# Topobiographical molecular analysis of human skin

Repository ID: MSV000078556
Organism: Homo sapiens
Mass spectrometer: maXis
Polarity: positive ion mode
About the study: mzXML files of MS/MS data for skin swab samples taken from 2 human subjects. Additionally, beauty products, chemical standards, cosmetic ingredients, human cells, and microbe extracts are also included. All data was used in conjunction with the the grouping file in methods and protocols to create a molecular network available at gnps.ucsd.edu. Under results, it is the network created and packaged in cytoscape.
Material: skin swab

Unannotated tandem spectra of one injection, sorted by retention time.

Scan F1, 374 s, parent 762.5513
119.087/4;
125.091/4;
135.117/4;
155.177/4;
177.111/7;
195.067/4;
221.142/5;
243.229/6;
287.253/7;
297.078/5;
362.241/4;
365.132/8;
421.226/6;
422.238/7;
481.325/5;
485.311/6;
524.255/4;
527.277/4;
559.305/5;
745.535/7;
746.532/11;
762.557/100

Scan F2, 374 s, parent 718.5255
117.090/3;
133.084/3;
177.098/3;
193.117/3;
203.134/3;
243.230/6;
265.168/3;
287.256/5;
302.952/3;
309.189/3;
314.219/3;
319.090/3;
343.141/3;
365.133/4;
367.139/4;
375.229/3;
455.341/3;
549.271/3;
668.393/3;
701.504/14;
702.508/9;
718.529/100

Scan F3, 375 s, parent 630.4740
107.093/4;
133.088/8;
134.086/3;
175.096/4;
177.111/6;
205.128/3;
221.135/6;
243.230/8;
244.235/4;
263.150/3;
287.259/4;
311.195/3;
335.120/7;
353.215/3;
365.141/3;
451.369/3;
459.278/8;
613.452/34;
614.457/10;
615.464/5;
628.410/5;
630.478/100

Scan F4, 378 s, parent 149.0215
93.031/1;
105.033/10;
119.981/2;
121.026/16;
143.027/2;
149.022/100

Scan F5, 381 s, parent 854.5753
105.064/9;
108.091/9;
127.109/9;
162.106/9;
211.134/9;
213.097/9;
231.145/10;
234.999/10;
236.067/9;
247.203/14;
268.149/11;
307.154/9;
318.221/9;
377.241/9;
414.275/12;
443.231/12;
483.298/11;
695.482/9;
821.314/10;
837.560/13;
838.561/11;
854.580/100

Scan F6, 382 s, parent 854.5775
95.085/6;
135.080/6;
139.074/6;
147.082/12;
163.115/6;
176.145/6;
186.040/6;
187.113/6;
215.084/6;
247.199/8;
288.046/6;
343.207/7;
379.147/6;
396.701/6;
484.361/6;
511.280/8;
519.331/6;
527.330/6;
820.534/6;
837.560/6;
838.563/7;
854.576/100

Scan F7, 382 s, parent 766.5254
107.085/17;
109.065/7;
163.109/7;
164.122/7;
173.024/9;
173.097/8;
187.110/7;
247.212/12;
253.135/7;
288.069/7;
291.232/8;
365.131/8;
391.208/8;
402.216/7;
507.260/7;
685.383/10;
740.406/7;
749.508/22;
757.901/7;
763.450/10;
764.414/9;
766.529/100

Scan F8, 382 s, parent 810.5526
107.045/6;
121.063/8;
121.096/5;
125.096/5;
151.142/5;
175.136/6;
191.138/6;
247.204/13;
271.097/5;
394.731/6;
427.198/6;
475.302/5;
487.249/8;
568.297/5;
655.319/5;
793.516/13;
794.530/5;
795.517/6;
807.434/6;
808.358/6;
808.498/7;
810.556/100

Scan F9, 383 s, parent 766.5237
107.050/4;
133.088/12;
135.083/4;
149.095/4;
175.141/4;
177.112/4;
183.842/4;
189.128/4;
195.102/4;
247.202/12;
253.148/4;
449.322/4;
571.297/4;
593.370/4;
718.456/4;
731.502/4;
749.501/13;
750.503/8;
751.484/4;
763.456/5;
764.413/4;
766.530/100

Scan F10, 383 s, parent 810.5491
91.053/9;
119.085/10;
121.101/6;
122.067/6;
124.077/8;
127.035/6;
129.073/6;
169.105/7;
174.009/6;
181.055/6;
207.138/6;
209.042/6;
221.109/6;
231.121/6;
247.205/11;
307.191/6;
309.217/6;
381.152/6;
638.225/6;
793.524/10;
794.538/6;
810.555/100

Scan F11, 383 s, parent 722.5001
105.033/4;
121.060/8;
133.085/5;
177.090/11;
178.092/5;
201.111/5;
291.231/4;
309.196/5;
365.136/27;
377.190/5;
379.149/31;
380.150/13;
395.198/5;
401.217/7;
402.217/7;
529.273/4;
549.302/5;
641.340/5;
705.480/18;
706.481/15;
718.984/4;
722.504/100

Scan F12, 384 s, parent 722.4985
97.104/4;
107.083/4;
121.065/5;
133.086/10;
147.077/4;
149.127/4;
184.073/4;
219.118/5;
247.202/8;
291.230/8;
365.134/17;
366.137/6;
379.151/29;
380.153/11;
641.353/4;
687.459/4;
705.480/18;
706.472/17;
707.483/7;
719.426/7;
719.479/8;
722.502/100

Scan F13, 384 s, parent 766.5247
101.060/7;
115.054/7;
121.068/6;
151.110/7;
161.979/7;
165.091/7;
186.144/7;
245.190/8;
253.151/7;
282.184/7;
386.288/11;
387.333/7;
423.304/6;
441.213/7;
447.260/7;
450.773/7;
554.252/7;
749.505/12;
750.503/7;
763.514/13;
764.519/7;
766.532/100

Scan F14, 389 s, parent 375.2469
107.089/7;
111.118/6;
113.133/6;
133.089/6;
177.001/7;
177.085/6;
235.198/6;
251.033/8;
269.202/6;
280.231/6;
319.296/7;
328.222/8;
339.248/7;
339.274/6;
356.230/6;
356.321/6;
371.196/6;
373.221/8;
375.249/100

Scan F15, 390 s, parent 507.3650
133.085/16;
171.102/10;
177.116/13;
249.147/10;
301.269/10;
408.340/11;
414.762/11;
424.362/28;
425.367/13;
429.319/60;
430.318/17;
441.268/13;
449.791/11;
453.449/10;
462.161/12;
483.853/13;
498.853/47;
499.356/36;
499.856/12;
501.331/36;
501.825/12;
507.368/100

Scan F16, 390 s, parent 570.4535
100.990/13;
119.085/14;
133.085/23;
177.109/19;
199.128/11;
211.146/9;
241.107/11;
257.140/9;
268.211/9;
269.241/9;
291.097/9;
371.223/32;
383.239/18;
444.275/9;
509.402/16;
551.409/12;
552.416/20;
553.431/31;
554.424/18;
555.435/22;
568.439/29;
570.455/100

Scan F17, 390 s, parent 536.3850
133.087/11;
163.072/9;
171.102/10;
177.111/13;
203.086/10;
253.145/10;
323.735/11;
375.198/10;
436.774/26;
516.307/10;
519.295/10;
519.333/13;
527.881/37;
528.377/38;
528.872/29;
530.349/19;
530.846/23;
533.341/11;
533.859/11;
534.337/22;
534.834/16;
536.386/100

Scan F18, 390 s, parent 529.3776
133.083/14;
221.137/17;
227.124/15;
291.729/11;
362.218/11;
428.766/10;
429.338/11;
439.250/10;
439.757/16;
475.347/14;
508.371/19;
509.344/16;
509.403/11;
510.381/15;
511.415/12;
513.377/12;
520.862/14;
526.428/100;
527.012/10;
527.432/61;
527.877/11;
529.371/77

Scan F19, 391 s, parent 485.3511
133.085/14;
177.111/22;
185.128/18;
383.153/18;
384.233/16;
392.749/32;
393.248/19;
401.167/23;
419.173/14;
424.182/17;
442.184/13;
465.375/45;
475.333/20;
476.841/100;
477.342/26;
477.838/18;
479.315/59;
479.824/29;
482.405/76;
483.357/20;
483.413/15;
485.350/100

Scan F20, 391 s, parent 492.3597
133.087/16;
178.111/10;
197.135/12;
295.691/10;
301.156/10;
318.203/10;
365.143/14;
384.223/10;
392.749/15;
401.300/13;
465.780/10;
479.246/11;
483.853/73;
484.348/74;
484.851/19;
486.324/21;
486.823/26;
487.322/16;
489.367/13;
490.311/32;
490.808/18;
492.363/100

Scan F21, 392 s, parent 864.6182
145.069/3;
177.113/4;
213.150/3;
227.133/3;
237.144/4;
257.249/3;
279.230/3;
375.252/4;
525.357/4;
592.223/3;
617.348/4;
639.280/3;
692.968/3;
767.461/3;
783.272/4;
822.882/4;
847.602/8;
858.616/4;
861.620/7;
861.950/5;
862.615/6;
864.623/100

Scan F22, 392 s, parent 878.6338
105.072/4;
107.085/3;
109.067/4;
111.080/4;
111.113/3;
117.092/3;
119.094/3;
131.069/4;
147.083/3;
169.105/4;
199.130/4;
221.133/3;
319.218/3;
345.243/4;
354.222/4;
402.241/4;
479.342/4;
701.336/3;
861.604/5;
863.611/4;
876.609/3;
878.639/100

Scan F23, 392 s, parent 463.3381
131.974/30;
133.086/49;
147.119/35;
168.099/33;
239.142/31;
328.189/41;
362.224/100;
363.223/33;
370.737/33;
385.250/33;
391.236/36;
425.327/31;
440.151/31;
443.345/40;
453.826/42;
454.827/35;
455.325/59;
455.836/31;
457.804/47;
461.283/70;
461.773/49;
461.836/94

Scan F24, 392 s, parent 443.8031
133.085/17;
199.123/14;
243.156/17;
259.111/16;
265.251/14;
309.087/14;
335.753/14;
341.204/21;
348.724/26;
351.196/21;
352.192/14;
359.243/15;
424.301/14;
425.331/15;
432.809/53;
433.316/32;
433.828/18;
435.291/100;
435.795/53;
441.322/36;
441.833/18;
443.808/49

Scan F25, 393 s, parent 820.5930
133.084/2;
134.088/2;
145.100/1;
167.180/1;
177.113/5;
221.140/2;
257.246/2;
301.275/3;
309.190/2;
389.327/2;
418.271/2;
441.263/2;
459.273/3;
507.322/1;
692.675/2;
787.487/2;
803.569/11;
804.575/3;
805.592/3;
817.583/4;
818.595/3;
820.599/100

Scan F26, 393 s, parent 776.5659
105.070/1;
109.098/2;
117.076/1;
133.085/3;
159.118/1;
177.109/2;
185.125/1;
257.244/3;
265.162/2;
301.280/2;
353.218/1;
365.134/2;
371.069/2;
375.246/2;
421.298/1;
422.233/1;
759.545/8;
760.544/6;
761.545/2;
773.553/3;
774.476/1;
776.571/100

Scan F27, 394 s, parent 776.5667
134.089/4;
171.034/5;
177.107/7;
197.099/4;
203.131/4;
213.214/5;
214.109/5;
249.115/5;
265.164/5;
315.289/5;
337.237/5;
365.134/7;
397.173/5;
421.334/4;
595.605/4;
693.475/7;
707.498/5;
759.542/8;
760.556/5;
773.556/18;
774.567/12;
776.572/100

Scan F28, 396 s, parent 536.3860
124.081/7;
133.085/10;
177.112/4;
221.150/5;
317.707/4;
333.191/6;
419.218/4;
436.776/5;
437.273/5;
439.248/5;
506.880/4;
511.020/5;
527.876/41;
527.962/4;
528.379/15;
528.882/7;
529.381/5;
530.353/16;
530.858/7;
533.392/11;
534.388/4;
536.388/100

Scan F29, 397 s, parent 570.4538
133.086/11;
177.110/9;
221.137/8;
265.161/5;
271.263/7;
283.172/2;
284.178/2;
315.289/6;
327.202/4;
353.216/3;
371.227/15;
372.229/5;
509.395/3;
553.429/59;
554.433/16;
555.433/6;
568.437/2;
570.457/100

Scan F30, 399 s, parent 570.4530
111.118/3;
133.084/15;
177.109/16;
183.210/3;
221.136/4;
222.144/4;
227.240/3;
246.196/3;
265.165/4;
271.264/3;
315.284/9;
371.227/28;
372.230/4;
373.228/3;
480.806/3;
509.409/2;
553.431/72;
554.433/23;
555.432/7;
555.507/3;
556.441/4;
570.457/100

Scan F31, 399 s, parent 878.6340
127.143/2;
133.084/2;
195.103/1;
212.103/1;
265.160/1;
274.098/1;
441.101/1;
595.266/1;
617.432/2;
692.680/2;
741.965/2;
763.511/1;
781.527/4;
782.515/2;
795.569/1;
796.546/2;
817.297/1;
817.587/2;
861.606/4;
862.609/2;
863.613/1;
878.640/100

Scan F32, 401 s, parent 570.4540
133.085/11;
141.162/2;
177.110/4;
183.210/4;
184.215/2;
221.138/4;
265.163/2;
271.260/5;
315.288/5;
327.201/6;
328.195/2;
353.214/2;
371.225/16;
372.229/5;
553.428/53;
554.433/16;
555.438/5;
570.455/100

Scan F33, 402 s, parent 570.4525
133.085/12;
134.088/4;
177.112/12;
183.209/5;
221.138/9;
239.145/2;
265.162/2;
267.152/2;
271.259/6;
315.289/3;
325.198/3;
359.320/2;
371.227/26;
372.229/7;
373.229/3;
417.686/3;
509.409/3;
531.368/4;
553.431/57;
554.432/21;
555.435/5;
570.456/100

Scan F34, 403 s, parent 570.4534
133.084/8;
177.111/7;
221.137/4;
265.160/3;
271.259/5;
315.287/4;
371.227/22;
372.230/6;
509.400/3;
510.412/2;
553.430/68;
554.433/21;
555.434/5;
570.456/100

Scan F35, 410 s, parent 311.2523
121.101/5;
125.131/10;
133.100/5;
136.082/5;
137.134/5;
163.006/6;
193.188/6;
219.118/5;
288.694/11;
295.261/5;
309.118/5;
311.254/100

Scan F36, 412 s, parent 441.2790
99.117/3;
109.063/4;
133.083/27;
146.067/3;
152.099/5;
165.127/3;
177.110/8;
178.116/4;
183.208/7;
221.134/4;
239.147/100;
240.152/23;
241.154/9;
249.156/5;
296.194/3;
394.341/3;
419.756/3;
421.350/33;
422.355/28;
423.352/6;
438.372/5;
441.282/44

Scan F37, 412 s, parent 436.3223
133.085/22;
157.122/6;
177.112/6;
195.121/7;
239.148/100;
240.151/13;
315.289/4;
421.350/50;
422.353/9

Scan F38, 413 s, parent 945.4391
101.058/11;
119.087/10;
123.045/10;
177.090/18;
178.095/12;
199.144/10;
283.154/11;
377.195/10;
401.228/12;
459.255/11;
509.250/11;
545.234/12;
599.292/12;
623.302/16;
624.324/12;
691.848/10;
745.358/13;
774.039/10;
888.424/11;
941.611/12;
942.552/11;
945.444/100

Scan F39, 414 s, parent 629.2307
95.085/4;
105.032/7;
155.103/4;
163.078/6;
163.150/4;
191.102/4;
191.182/4;
223.070/5;
271.162/5;
279.226/4;
317.170/4;
337.106/10;
355.072/4;
369.149/5;
370.135/5;
419.353/4;
434.299/4;
449.187/4;
467.313/4;
612.470/5;
626.412/5;
629.234/100

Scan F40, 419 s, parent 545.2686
107.087/8;
129.055/9;
132.008/9;
142.938/30;
210.124/9;
227.121/10;
236.107/9;
255.151/12;
266.203/9;
362.192/11;
395.249/10;
403.749/9;
414.271/9;
437.321/9;
470.240/9;
480.473/12;
491.373/10;
491.402/11;
507.502/9;
509.336/10;
543.293/9;
545.271/100

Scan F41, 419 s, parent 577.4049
105.066/7;
107.047/10;
123.078/6;
133.102/7;
197.102/6;
201.127/6;
251.178/6;
267.160/6;
271.248/6;
285.175/14;
337.100/8;
365.136/13;
397.345/100;
398.346/34;
399.363/9;
415.356/8;
416.365/9;
495.363/11;
513.394/8;
514.379/10;
575.411/84;
577.411/34

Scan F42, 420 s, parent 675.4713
155.145/5;
163.074/10;
177.113/9;
195.147/5;
207.132/5;
219.124/6;
279.215/5;
334.261/5;
337.104/47;
338.105/7;
360.184/6;
365.135/100;
366.139/10;
416.784/5;
425.380/5;
435.220/5;
455.276/5;
664.390/9;
672.529/5;
673.433/9;
673.457/5;
675.471/30

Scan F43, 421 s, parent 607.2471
105.032/14;
106.034/5;
129.049/4;
143.108/4;
153.163/4;
163.018/4;
163.074/100;
164.077/21;
187.094/4;
188.110/4;
221.115/11;
243.146/3;
285.296/4;
295.216/3;
333.182/3;
427.356/5;
445.366/16;
446.370/4;
494.300/3;
589.420/4;
600.920/4;
605.268/4

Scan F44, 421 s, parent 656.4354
134.090/10;
151.113/11;
155.110/10;
163.109/10;
207.138/10;
207.209/10;
211.195/10;
247.146/10;
283.134/10;
286.704/11;
337.100/21;
338.097/11;
355.276/14;
365.134/100;
366.132/18;
385.266/10;
531.362/10;
644.958/13;
653.414/13;
653.464/52;
653.968/44;
656.443/50

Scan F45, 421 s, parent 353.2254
109.100/13;
128.149/13;
134.084/14;
137.056/15;
151.095/100;
152.100/27;
183.210/12;
199.170/17;
211.094/18;
217.148/15;
270.152/13;
291.050/14;
313.290/19;
314.289/16;
329.682/17;
330.195/18;
333.701/13;
334.298/16;
335.312/17;
341.199/14;
350.266/15;
351.215/17

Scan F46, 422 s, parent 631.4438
133.085/4;
189.019/4;
243.097/4;
261.108/23;
262.112/6;
337.103/16;
338.106/3;
409.123/23;
410.125/6;
411.127/3;
507.196/12;
508.199/7;
629.234/100;
631.448/18

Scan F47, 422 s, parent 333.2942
89.065/9;
95.866/6;
98.974/11;
105.033/28;
106.038/8;
107.068/6;
108.907/6;
113.132/7;
119.085/5;
121.068/7;
133.080/7;
139.999/7;
148.988/8;
149.059/100;
150.059/12;
151.068/9;
151.095/23;
152.104/7;
158.995/23;
177.003/7;
185.014/6;
260.251/5

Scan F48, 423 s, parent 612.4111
133.082/11;
135.115/6;
177.110/16;
199.147/8;
255.209/17;
282.254/6;
289.160/11;
377.212/8;
395.366/78;
396.368/39;
516.829/6;
531.384/91;
532.387/17;
533.395/6;
577.367/6;
600.923/12;
601.416/13;
603.905/6;
609.434/66;
609.937/55;
610.439/51;
612.414/100

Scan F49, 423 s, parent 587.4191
102.066/3;
114.094/3;
117.089/10;
133.086/8;
177.111/7;
221.138/3;
265.169/3;
271.267/3;
309.290/3;
311.254/4;
329.307/4;
333.192/4;
377.216/5;
419.219/3;
557.406/4;
569.306/4;
571.302/4;
578.907/18;
579.410/11;
579.915/4;
581.384/4;
587.424/100

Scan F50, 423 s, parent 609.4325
102.067/6;
133.087/10;
163.073/25;
187.147/6;
219.144/6;
395.366/57;
396.370/13;
411.362/10;
412.370/6;
447.385/6;
448.390/6;
509.401/9;
526.430/23;
527.433/12;
528.429/7;
531.009/6;
531.385/100;
532.388/29;
606.443/7;
607.389/7;
607.456/8;
609.436/46

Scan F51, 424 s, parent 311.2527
119.085/7;
139.112/5;
149.060/7;
149.130/5;
163.112/5;
167.144/8;
184.088/7;
189.011/7;
191.176/7;
198.175/6;
215.093/5;
266.170/7;
277.184/6;
309.131/5;
311.255/100

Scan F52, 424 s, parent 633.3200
142.938/8;
154.939/5;
178.121/5;
195.091/5;
211.059/5;
223.127/5;
244.885/5;
266.102/5;
281.023/5;
283.112/5;
287.143/5;
333.233/7;
383.387/5;
460.227/5;
469.340/7;
513.372/15;
514.383/8;
611.351/5;
630.236/18;
631.247/7;
631.415/16;
633.324/100

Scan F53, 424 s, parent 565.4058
102.067/6;
124.077/6;
133.083/11;
177.109/6;
189.052/3;
221.136/3;
289.163/5;
328.256/3;
329.300/4;
365.140/3;
377.213/3;
461.262/4;
487.356/3;
530.496/3;
556.897/26;
557.398/12;
557.900/5;
559.375/16;
562.358/4;
562.395/4;
563.364/4;
565.410/100

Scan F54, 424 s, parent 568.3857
133.086/16;
177.112/10;
243.150/8;
329.302/6;
331.167/6;
333.194/6;
479.242/6;
487.362/7;
523.276/6;
551.355/6;
556.900/28;
557.397/17;
557.901/16;
558.400/6;
559.367/9;
559.876/13;
560.128/6;
560.387/7;
565.411/100;
565.912/98;
566.410/40;
568.388/83

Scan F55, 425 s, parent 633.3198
142.939/11;
157.100/9;
172.995/9;
196.056/11;
199.094/10;
225.130/9;
227.139/9;
231.084/9;
340.670/9;
356.238/10;
365.136/18;
409.249/9;
422.792/9;
513.375/9;
537.346/12;
541.358/9;
557.374/9;
630.453/12;
631.371/14;
631.407/13;
631.444/14;
633.323/100

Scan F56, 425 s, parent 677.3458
105.067/4;
106.038/4;
142.936/8;
145.026/4;
179.142/4;
193.100/4;
195.066/5;
239.086/8;
258.171/4;
310.123/6;
337.104/66;
338.106/15;
365.133/86;
366.137/23;
367.143/6;
557.400/25;
558.411/13;
560.410/6;
576.409/5;
674.438/6;
675.488/5;
677.349/100

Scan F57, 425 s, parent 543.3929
133.085/9;
177.109/6;
243.150/2;
285.281/3;
333.184/2;
361.727/2;
393.802/2;
439.245/3;
463.255/2;
519.011/2;
525.380/2;
526.369/2;
534.884/24;
535.385/13;
535.886/6;
536.386/4;
537.360/9;
537.858/4;
538.366/3;
540.442/3;
541.449/2;
543.396/100

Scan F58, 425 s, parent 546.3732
82.099/4;
133.086/6;
177.110/12;
221.134/9;
241.246/5;
243.147/5;
265.166/7;
333.186/9;
436.780/4;
439.246/7;
534.883/36;
535.387/26;
535.889/10;
537.361/14;
537.864/13;
538.354/5;
538.864/5;
543.302/4;
543.394/63;
543.898/100;
544.403/34;
546.377/77

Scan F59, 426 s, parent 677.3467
131.949/5;
133.085/6;
142.936/7;
157.104/4;
163.075/6;
243.128/5;
257.092/5;
311.302/5;
337.104/44;
338.105/6;
345.062/5;
354.290/5;
365.133/100;
366.139/12;
369.233/6;
392.153/5;
544.383/5;
557.397/32;
558.409/12;
598.455/5;
675.445/7;
677.350/90

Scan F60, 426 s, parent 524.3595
133.083/14;
177.111/11;
221.137/7;
287.166/4;
329.304/7;
414.760/6;
415.259/7;
417.238/8;
417.737/5;
428.261/5;
512.870/56;
513.371/47;
513.876/13;
514.377/5;
515.348/42;
515.849/25;
516.352/11;
521.214/5;
521.385/85;
521.885/95;
522.388/41;
524.365/100

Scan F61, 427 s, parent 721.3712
111.078/5;
116.089/5;
151.035/6;
167.110/6;
271.259/5;
381.105/7;
382.103/8;
383.126/5;
391.181/5;
393.189/5;
409.319/6;
420.201/5;
422.307/5;
523.336/5;
557.397/6;
601.427/20;
602.427/17;
621.438/8;
642.488/6;
719.438/9;
719.478/7;
721.375/100

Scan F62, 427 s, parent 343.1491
105.033/51;
106.037/4;
121.101/5;
133.084/4;
163.074/100;
163.155/5;
164.079/19;
191.182/5;
203.180/6;
207.095/5;
211.056/5;
213.121/6;
232.059/5;
264.153/5;
292.279/4;
323.073/5;
323.184/5;
323.252/4;
327.282/4;
334.214/5;
341.057/4;
341.263/3

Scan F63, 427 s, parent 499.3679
124.077/3;
133.085/7;
177.108/5;
221.140/4;
232.125/5;
254.136/3;
265.165/3;
285.280/6;
384.238/8;
392.750/5;
393.244/4;
395.227/4;
482.843/4;
483.342/5;
490.858/81;
491.358/40;
491.860/16;
493.335/30;
493.834/19;
494.335/4;
494.836/4;
499.370/100
